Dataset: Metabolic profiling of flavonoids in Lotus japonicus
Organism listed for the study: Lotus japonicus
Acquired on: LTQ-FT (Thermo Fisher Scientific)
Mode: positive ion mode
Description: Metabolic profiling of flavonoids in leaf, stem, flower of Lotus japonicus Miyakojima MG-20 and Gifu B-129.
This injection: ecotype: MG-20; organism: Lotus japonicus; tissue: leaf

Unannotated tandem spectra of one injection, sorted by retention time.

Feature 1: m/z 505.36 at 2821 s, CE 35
271.22, 100 | 329.19, 6 | 408.97, 6 | 417.97, 10 | 438.11, 8 |
441.14, 7 | 444.25, 9 | 445.20, 6 | 456.19, 6 | 459.16, 27 |
460.17, 8 | 461.19, 13 | 469.03, 7 | 484.63, 5 | 485.42, 9 |
486.50, 12 | 487.31, 10 | 488.20, 7

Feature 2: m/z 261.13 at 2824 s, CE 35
98.09, 62 | 98.97, 6 | 126.14, 7 | 162.07, 6 | 204.00, 10 |
207.12, 4 | 214.05, 5 | 215.04, 16 | 217.06, 6 | 218.15, 4 |
218.89, 12 | 221.02, 9 | 239.29, 12 | 240.70, 5 | 242.00, 25 |
243.26, 10 | 244.22, 15 | 261.07, 100

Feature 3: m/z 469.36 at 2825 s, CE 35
235.24, 47 | 297.23, 25 | 337.23, 24 | 371.48, 23 | 379.68, 23 |
406.92, 27 | 421.99, 25 | 423.02, 49 | 423.87, 38 | 425.17, 58 |
426.93, 100 | 429.12, 76 | 445.24, 28 | 449.89, 50 | 451.00, 23 |
452.03, 49 | 453.17, 35 | 459.42, 26

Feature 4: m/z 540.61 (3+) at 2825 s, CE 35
491.47, 14 | 497.96, 6 | 509.67, 9 | 525.64, 4 | 680.07, 4 |
736.54, 100 | 737.46, 15

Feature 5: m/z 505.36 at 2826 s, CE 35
271.26, 100 | 416.37, 11 | 417.35, 11 | 437.96, 12 | 458.47, 11 |
459.22, 62 | 460.25, 23 | 461.33, 16 | 467.77, 17 | 474.18, 14 |
476.91, 15 | 481.05, 22 | 483.94, 12 | 486.16, 31 | 487.19, 39 |
488.19, 11 | 489.16, 15 | 495.32, 18

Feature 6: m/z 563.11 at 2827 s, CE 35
315.11, 100 | 316.10, 16 | 474.34, 10 | 475.28, 13

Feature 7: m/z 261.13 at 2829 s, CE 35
98.02, 68 | 100.13, 5 | 124.03, 4 | 126.17, 4 | 144.17, 5 |
186.12, 5 | 204.11, 15 | 206.95, 5 | 214.90, 8 | 216.19, 5 |
218.93, 16 | 220.06, 11 | 221.02, 6 | 239.90, 13 | 242.06, 25 |
243.22, 13 | 244.08, 12 | 261.02, 100

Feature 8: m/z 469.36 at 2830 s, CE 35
235.21, 100 | 372.76, 24 | 381.75, 39 | 403.47, 41 | 407.00, 25 |
418.44, 33 | 420.55, 26 | 424.07, 31 | 425.08, 49 | 426.48, 29 |
427.53, 76 | 429.05, 55 | 444.93, 25 | 449.97, 51 | 450.98, 92 |
452.25, 84 | 458.68, 23 | 459.88, 25

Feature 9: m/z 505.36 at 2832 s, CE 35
271.19, 100 | 309.04, 7 | 325.14, 10 | 371.18, 6 | 416.09, 7 |
417.24, 6 | 418.45, 6 | 437.94, 6 | 459.06, 30 | 460.19, 8 |
461.17, 7 | 462.06, 10 | 480.89, 7 | 485.31, 7 | 486.13, 16 |
487.24, 16 | 488.33, 12 | 495.60, 12

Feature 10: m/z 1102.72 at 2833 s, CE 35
485.23, 10 | 486.16, 8 | 607.34, 7 | 647.29, 22 | 648.19, 11 |
665.20, 100 | 666.24, 35 | 667.19, 7 | 834.15, 9 | 891.33, 6 |
892.38, 17 | 893.38, 6 | 1026.27, 8 | 1043.39, 36 | 1044.39, 24 |
1045.56, 6 | 1083.59, 25 | 1084.68, 9

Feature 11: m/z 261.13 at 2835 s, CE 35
97.49, 7 | 98.17, 81 | 99.05, 7 | 122.11, 6 | 140.20, 8 |
186.40, 6 | 204.14, 6 | 215.09, 9 | 216.64, 9 | 218.65, 19 |
221.07, 15 | 226.14, 6 | 240.31, 10 | 242.15, 28 | 243.20, 16 |
244.25, 15 | 247.35, 6 | 261.20, 100

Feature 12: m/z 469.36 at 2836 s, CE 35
235.27, 88 | 237.00, 25 | 297.15, 32 | 379.13, 32 | 380.10, 25 |
406.95, 30 | 423.05, 68 | 424.06, 54 | 425.13, 42 | 426.47, 41 |
427.10, 30 | 427.86, 47 | 431.50, 27 | 438.94, 25 | 450.33, 85 |
451.19, 24 | 452.33, 100 | 459.14, 52

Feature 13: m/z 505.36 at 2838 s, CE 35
271.25, 100 | 324.19, 5 | 343.14, 5 | 416.26, 6 | 422.70, 7 |
438.04, 10 | 446.06, 6 | 459.26, 42 | 461.21, 6 | 462.00, 6 |
462.81, 5 | 463.80, 5 | 473.59, 9 | 480.98, 7 | 484.06, 8 |
486.02, 19 | 487.07, 16 | 487.87, 5

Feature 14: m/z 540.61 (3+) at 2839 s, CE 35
491.34, 14 | 497.71, 5 | 509.58, 6 | 525.75, 8 | 680.07, 5 |
736.54, 100 | 737.52, 18

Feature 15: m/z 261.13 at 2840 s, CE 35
98.10, 100 | 122.25, 7 | 134.03, 10 | 140.12, 7 | 162.38, 6 |
204.18, 15 | 205.06, 7 | 215.08, 15 | 217.19, 15 | 219.06, 12 |
220.04, 15 | 220.94, 10 | 231.15, 7 | 240.27, 7 | 242.25, 26 |
243.21, 21 | 244.22, 21 | 261.25, 88

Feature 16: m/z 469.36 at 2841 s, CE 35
235.20, 100 | 297.15, 14 | 311.36, 15 | 423.09, 55 | 424.17, 17 |
425.27, 18 | 426.25, 14 | 427.20, 31 | 428.12, 16 | 428.92, 21 |
438.05, 14 | 447.24, 27 | 450.26, 25 | 451.12, 45 | 451.96, 44 |
452.95, 17 | 459.48, 34 | 460.45, 12

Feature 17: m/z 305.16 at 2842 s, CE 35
144.93, 9 | 216.67, 11 | 259.10, 12 | 260.21, 8 | 261.18, 5 |
263.09, 38 | 263.96, 7 | 265.05, 12 | 269.25, 4 | 276.12, 8 |
285.20, 5 | 286.40, 4 | 287.06, 10 | 288.95, 100 | 296.09, 5 |
305.27, 9

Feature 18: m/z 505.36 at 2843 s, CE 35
271.27, 100 | 279.36, 4 | 384.98, 7 | 399.14, 5 | 416.06, 5 |
459.14, 23 | 460.22, 5 | 461.08, 5 | 462.81, 5 | 469.13, 4 |
480.78, 5 | 485.76, 4 | 486.41, 9 | 487.31, 5 | 488.14, 4 |
489.17, 4 | 494.48, 5 | 495.20, 7

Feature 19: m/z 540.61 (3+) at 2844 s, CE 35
491.32, 18 | 497.75, 7 | 509.74, 13 | 525.75, 13 | 582.88, 5 |
736.28, 94 | 736.99, 100

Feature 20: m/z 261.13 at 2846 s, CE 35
98.13, 89 | 99.08, 7 | 134.02, 8 | 140.08, 6 | 186.05, 6 |
204.06, 12 | 205.12, 6 | 214.05, 8 | 215.10, 8 | 216.12, 5 |
218.96, 21 | 220.00, 7 | 220.91, 12 | 222.75, 5 | 242.25, 32 |
243.23, 7 | 244.27, 18 | 261.14, 100

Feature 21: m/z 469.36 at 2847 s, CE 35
235.17, 73 | 237.23, 15 | 289.15, 33 | 297.18, 21 | 406.97, 11 |
423.14, 24 | 424.22, 24 | 425.16, 27 | 427.11, 30 | 427.93, 17 |
429.00, 12 | 432.19, 12 | 449.22, 18 | 450.08, 18 | 450.88, 100 |
452.04, 26 | 454.20, 11 | 459.41, 18

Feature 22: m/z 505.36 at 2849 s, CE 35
203.25, 26 | 271.27, 100 | 279.26, 39 | 325.11, 52 | 342.37, 15 |
343.17, 49 | 344.01, 21 | 384.01, 15 | 385.16, 35 | 459.15, 74 |
460.30, 21 | 463.00, 19 | 481.20, 17 | 485.14, 16 | 486.14, 35 |
487.31, 42 | 488.30, 24 | 494.89, 25

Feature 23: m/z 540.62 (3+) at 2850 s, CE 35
491.40, 12 | 509.48, 4 | 510.08, 7 | 680.10, 5 | 736.54, 100 |
737.45, 13

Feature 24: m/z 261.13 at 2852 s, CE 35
98.02, 86 | 99.02, 6 | 122.13, 8 | 140.13, 12 | 144.23, 7 |
162.16, 9 | 164.11, 5 | 204.14, 10 | 214.23, 8 | 215.26, 11 |
219.01, 24 | 219.91, 13 | 221.00, 18 | 240.38, 13 | 242.25, 26 |
243.27, 9 | 244.10, 16 | 261.29, 100

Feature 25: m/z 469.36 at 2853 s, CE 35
235.14, 93 | 289.06, 20 | 297.23, 22 | 373.06, 25 | 380.10, 29 |
382.27, 21 | 383.13, 19 | 408.35, 31 | 424.23, 29 | 425.23, 20 |
427.08, 30 | 429.04, 25 | 431.09, 21 | 450.54, 100 | 451.71, 42 |
452.91, 39 | 458.95, 40 | 460.06, 27

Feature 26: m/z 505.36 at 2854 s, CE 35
203.17, 42 | 271.24, 100 | 279.27, 16 | 325.40, 23 | 329.24, 69 |
330.24, 15 | 342.17, 18 | 343.18, 25 | 416.07, 14 | 454.11, 13 |
459.21, 50 | 460.14, 17 | 463.04, 17 | 469.08, 26 | 486.16, 24 |
487.17, 24 | 494.19, 13 | 495.28, 17

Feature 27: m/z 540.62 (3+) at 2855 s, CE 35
491.27, 22 | 492.03, 5 | 497.93, 7 | 509.71, 23 | 510.45, 4 |
525.91, 8 | 680.04, 10 | 736.27, 100 | 736.96, 100 | 737.94, 7

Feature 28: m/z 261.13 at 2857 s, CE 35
98.15, 100 | 99.17, 9 | 100.03, 5 | 109.08, 7 | 122.04, 8 |
140.20, 5 | 144.19, 11 | 204.20, 7 | 205.37, 8 | 214.33, 7 |
218.98, 31 | 220.10, 6 | 221.06, 11 | 241.11, 11 | 242.17, 36 |
243.17, 15 | 244.24, 20 | 261.18, 94

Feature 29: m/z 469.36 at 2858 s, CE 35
235.19, 50 | 237.21, 42 | 282.92, 43 | 300.19, 34 | 380.62, 35 |
381.66, 90 | 382.42, 50 | 392.78, 100 | 419.42, 59 | 421.82, 44 |
423.45, 45 | 424.74, 52 | 426.46, 52 | 427.51, 37 | 450.11, 88 |
451.16, 95 | 452.26, 72 | 453.12, 46

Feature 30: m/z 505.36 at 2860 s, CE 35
203.30, 8 | 271.21, 100 | 310.17, 11 | 328.19, 8 | 329.19, 94 |
330.30, 13 | 407.36, 10 | 416.22, 27 | 417.18, 10 | 458.00, 8 |
459.16, 20 | 460.11, 13 | 460.95, 7 | 468.31, 7 | 480.94, 12 |
482.04, 7 | 486.16, 14 | 486.96, 11

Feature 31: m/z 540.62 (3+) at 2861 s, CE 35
482.05, 5 | 491.35, 24 | 497.71, 5 | 509.78, 18 | 525.57, 10 |
680.04, 10 | 736.27, 100 | 737.01, 100

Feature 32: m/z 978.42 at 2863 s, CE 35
419.21, 15 | 435.25, 6 | 437.25, 11 | 551.19, 51 | 552.26, 9 |
567.14, 27 | 568.51, 7 | 569.21, 49 | 570.17, 10 | 582.34, 5 |
714.30, 20 | 715.23, 7 | 845.24, 7 | 846.39, 100 | 847.36, 31 |
848.30, 6 | 863.37, 11 | 960.35, 6

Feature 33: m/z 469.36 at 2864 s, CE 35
235.16, 100 | 297.27, 18 | 381.09, 21 | 388.76, 15 | 421.07, 15 |
422.13, 16 | 423.02, 32 | 424.07, 23 | 425.17, 38 | 427.11, 28 |
428.10, 14 | 429.08, 16 | 450.22, 91 | 451.23, 45 | 452.26, 20 |
453.22, 16 | 455.58, 14 | 460.81, 18

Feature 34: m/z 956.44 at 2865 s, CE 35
428.08, 29 | 523.73, 28 | 542.11, 81 | 560.14, 100 | 570.54, 31 |
691.10, 28 | 691.81, 27 | 778.24, 88 | 779.35, 65 | 793.04, 25 |
803.55, 35 | 820.87, 39 | 821.99, 35 | 910.88, 73 | 912.51, 34 |
925.28, 29 | 937.17, 50 | 938.14, 50

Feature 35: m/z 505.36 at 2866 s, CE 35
264.20, 24 | 271.35, 84 | 310.04, 100 | 328.12, 90 | 329.20, 92 |
416.09, 50 | 416.73, 83 | 438.97, 42 | 439.82, 34 | 446.76, 33 |
455.51, 23 | 459.10, 62 | 460.27, 26 | 468.79, 38 | 480.90, 75 |
482.19, 24 | 487.00, 39 | 488.07, 33

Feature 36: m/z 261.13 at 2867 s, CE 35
97.96, 69 | 99.16, 6 | 126.13, 4 | 140.12, 6 | 162.22, 5 |
203.08, 4 | 204.09, 5 | 207.06, 5 | 214.38, 6 | 218.85, 17 |
219.98, 4 | 220.89, 8 | 225.06, 5 | 240.74, 5 | 242.12, 34 |
243.04, 11 | 244.22, 10 | 261.07, 100

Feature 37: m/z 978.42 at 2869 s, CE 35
419.15, 14 | 435.16, 7 | 437.20, 15 | 551.24, 54 | 552.21, 10 |
567.18, 24 | 568.16, 7 | 569.20, 45 | 570.27, 9 | 714.34, 19 |
715.38, 7 | 846.35, 100 | 847.37, 38 | 848.48, 5 | 862.81, 5 |
863.43, 7 | 960.38, 6

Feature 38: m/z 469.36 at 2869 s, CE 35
235.27, 40 | 297.29, 33 | 345.40, 29 | 355.53, 24 | 393.12, 50 |
425.00, 93 | 426.03, 23 | 427.08, 73 | 428.98, 41 | 445.00, 32 |
449.02, 33 | 450.01, 100 | 450.96, 79 | 451.93, 40 | 452.97, 37 |
454.10, 25 | 458.92, 81 | 460.12, 73

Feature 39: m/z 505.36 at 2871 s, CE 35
203.28, 11 | 271.32, 100 | 309.99, 17 | 328.32, 12 | 407.43, 8 |
408.16, 11 | 416.28, 60 | 417.19, 52 | 444.96, 6 | 455.48, 7 |
457.99, 7 | 459.16, 27 | 460.16, 8 | 461.14, 10 | 481.14, 20 |
486.28, 9 | 487.00, 16 | 487.95, 11

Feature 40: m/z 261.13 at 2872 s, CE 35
96.89, 4 | 97.99, 83 | 98.93, 4 | 140.10, 14 | 144.17, 4 |
185.85, 7 | 204.16, 11 | 215.03, 7 | 218.87, 21 | 219.94, 7 |
240.44, 6 | 242.17, 20 | 243.24, 8 | 244.27, 11 | 245.38, 4 |
261.07, 100

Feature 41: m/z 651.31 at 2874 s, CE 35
436.23, 9 | 480.01, 5 | 494.19, 10 | 601.17, 5 | 619.17, 100 |
620.27, 33 | 632.05, 18 | 633.21, 6

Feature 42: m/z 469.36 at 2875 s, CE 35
297.06, 34 | 317.14, 26 | 345.17, 62 | 379.50, 39 | 393.03, 26 |
421.60, 30 | 423.23, 38 | 425.20, 47 | 427.09, 30 | 429.06, 33 |
443.10, 29 | 449.14, 28 | 450.12, 50 | 451.09, 54 | 452.05, 42 |
453.25, 94 | 458.94, 26 | 460.31, 100

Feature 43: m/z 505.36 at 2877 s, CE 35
271.18, 89 | 328.88, 19 | 329.72, 15 | 416.07, 44 | 417.01, 62 |
418.19, 18 | 419.02, 17 | 444.33, 16 | 459.11, 53 | 460.21, 28 |
469.13, 26 | 478.23, 15 | 480.86, 100 | 486.13, 32 | 487.21, 44 |
488.35, 22 | 494.99, 24 | 495.94, 15

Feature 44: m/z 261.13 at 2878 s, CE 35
98.02, 94 | 126.26, 6 | 140.13, 9 | 144.06, 7 | 162.82, 7 |
179.28, 6 | 185.87, 7 | 204.29, 6 | 215.15, 9 | 217.14, 6 |
218.93, 22 | 220.01, 16 | 220.91, 9 | 240.13, 7 | 242.14, 24 |
243.08, 20 | 244.31, 21 | 261.16, 100

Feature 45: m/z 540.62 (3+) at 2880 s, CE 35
491.44, 12 | 509.75, 9 | 525.53, 6 | 680.09, 7 | 736.57, 100 |
737.44, 13

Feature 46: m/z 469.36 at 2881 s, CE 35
235.17, 100 | 292.07, 18 | 297.10, 21 | 379.50, 14 | 381.37, 33 |
421.50, 22 | 425.34, 25 | 426.41, 15 | 427.08, 34 | 428.39, 16 |
429.08, 29 | 443.97, 18 | 449.94, 20 | 450.62, 13 | 451.38, 25 |
452.24, 31 | 453.27, 35 | 458.98, 23

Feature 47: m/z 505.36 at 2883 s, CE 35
271.19, 32 | 328.20, 10 | 328.99, 5 | 351.28, 8 | 375.35, 5 |
384.94, 5 | 416.28, 100 | 417.27, 24 | 418.19, 5 | 420.98, 5 |
459.10, 23 | 460.21, 7 | 461.29, 7 | 480.96, 43 | 482.01, 14 |
485.99, 8 | 487.05, 16 | 495.19, 5

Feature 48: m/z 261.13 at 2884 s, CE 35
98.03, 72 | 100.11, 4 | 126.09, 6 | 139.93, 8 | 144.04, 8 |
185.91, 8 | 204.17, 4 | 206.84, 5 | 214.18, 5 | 215.14, 4 |
218.95, 16 | 220.04, 7 | 221.04, 6 | 240.62, 9 | 242.06, 21 |
243.15, 14 | 244.12, 6 | 261.12, 100

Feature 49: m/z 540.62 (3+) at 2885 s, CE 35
491.48, 14 | 495.08, 6 | 509.72, 7 | 525.68, 7 | 680.10, 5 |
736.55, 100 | 737.49, 13

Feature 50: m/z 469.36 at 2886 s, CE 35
235.26, 100 | 237.17, 25 | 297.27, 32 | 379.95, 40 | 381.34, 32 |
412.98, 27 | 421.78, 57 | 423.71, 40 | 424.94, 57 | 426.36, 51 |
427.20, 33 | 428.77, 43 | 443.38, 34 | 450.27, 61 | 451.25, 63 |
452.14, 57 | 452.95, 32 | 458.76, 32

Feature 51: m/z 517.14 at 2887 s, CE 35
269.12, 100 | 270.12, 15

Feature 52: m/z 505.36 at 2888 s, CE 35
271.31, 100 | 311.19, 10 | 342.26, 9 | 343.21, 29 | 344.31, 10 |
381.56, 8 | 407.37, 9 | 416.26, 59 | 417.28, 16 | 423.97, 8 |
437.99, 10 | 459.22, 37 | 460.36, 14 | 461.24, 15 | 480.83, 21 |
485.93, 8 | 487.01, 21 | 489.28, 8

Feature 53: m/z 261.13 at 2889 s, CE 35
98.05, 80 | 99.00, 7 | 126.13, 5 | 140.23, 7 | 162.25, 8 |
204.29, 14 | 215.12, 5 | 217.02, 12 | 218.89, 19 | 219.85, 8 |
220.95, 7 | 239.16, 13 | 242.19, 20 | 243.19, 7 | 244.26, 14 |
247.63, 7 | 251.09, 5 | 261.16, 100

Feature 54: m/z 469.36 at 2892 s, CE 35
235.29, 100 | 274.37, 13 | 297.21, 13 | 315.22, 13 | 381.18, 13 |
421.97, 25 | 423.35, 25 | 426.89, 45 | 428.14, 24 | 429.13, 30 |
431.11, 13 | 432.12, 18 | 450.07, 37 | 451.29, 34 | 453.00, 14 |
453.70, 20 | 458.45, 16 | 459.94, 26

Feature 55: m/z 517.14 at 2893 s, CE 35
269.19, 100 | 270.11, 18

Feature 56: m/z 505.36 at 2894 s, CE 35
257.20, 50 | 258.23, 8 | 271.26, 100 | 325.15, 10 | 342.15, 16 |
343.21, 26 | 385.16, 9 | 415.28, 8 | 416.26, 11 | 417.33, 14 |
459.17, 32 | 460.21, 10 | 466.59, 8 | 480.91, 15 | 482.05, 9 |
487.12, 15 | 488.13, 7 | 495.22, 9

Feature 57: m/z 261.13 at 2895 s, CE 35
98.00, 87 | 99.04, 10 | 126.08, 8 | 134.04, 5 | 140.10, 10 |
185.36, 5 | 204.25, 5 | 215.24, 14 | 217.05, 9 | 219.03, 14 |
219.93, 8 | 220.95, 6 | 225.13, 6 | 239.78, 6 | 242.12, 20 |
243.07, 15 | 244.27, 8 | 261.07, 100

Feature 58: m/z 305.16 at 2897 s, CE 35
145.12, 13 | 216.43, 6 | 217.05, 8 | 234.33, 6 | 259.24, 15 |
260.01, 7 | 260.99, 10 | 263.02, 4 | 264.07, 4 | 265.18, 6 |
269.09, 11 | 275.95, 11 | 285.07, 12 | 286.09, 9 | 287.08, 14 |
288.30, 18 | 288.97, 100 | 305.18, 17

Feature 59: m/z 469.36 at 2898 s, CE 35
235.24, 72 | 273.21, 19 | 297.14, 44 | 315.09, 19 | 345.24, 23 |
422.95, 28 | 424.37, 56 | 425.24, 31 | 426.86, 100 | 428.02, 38 |
428.87, 51 | 432.26, 27 | 450.05, 74 | 450.94, 70 | 452.08, 62 |
453.19, 34 | 453.95, 25 | 459.07, 26

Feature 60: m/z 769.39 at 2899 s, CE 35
291.26, 15 | 309.07, 23 | 327.11, 53 | 344.97, 100 | 424.78, 24 |
503.07, 15 | 521.16, 14 | 539.05, 18 | 556.41, 12 | 557.04, 30 |
574.96, 49 | 593.00, 58 | 655.35, 15 | 689.08, 9 | 732.85, 25 |
750.16, 12 | 750.96, 66 | 752.21, 13
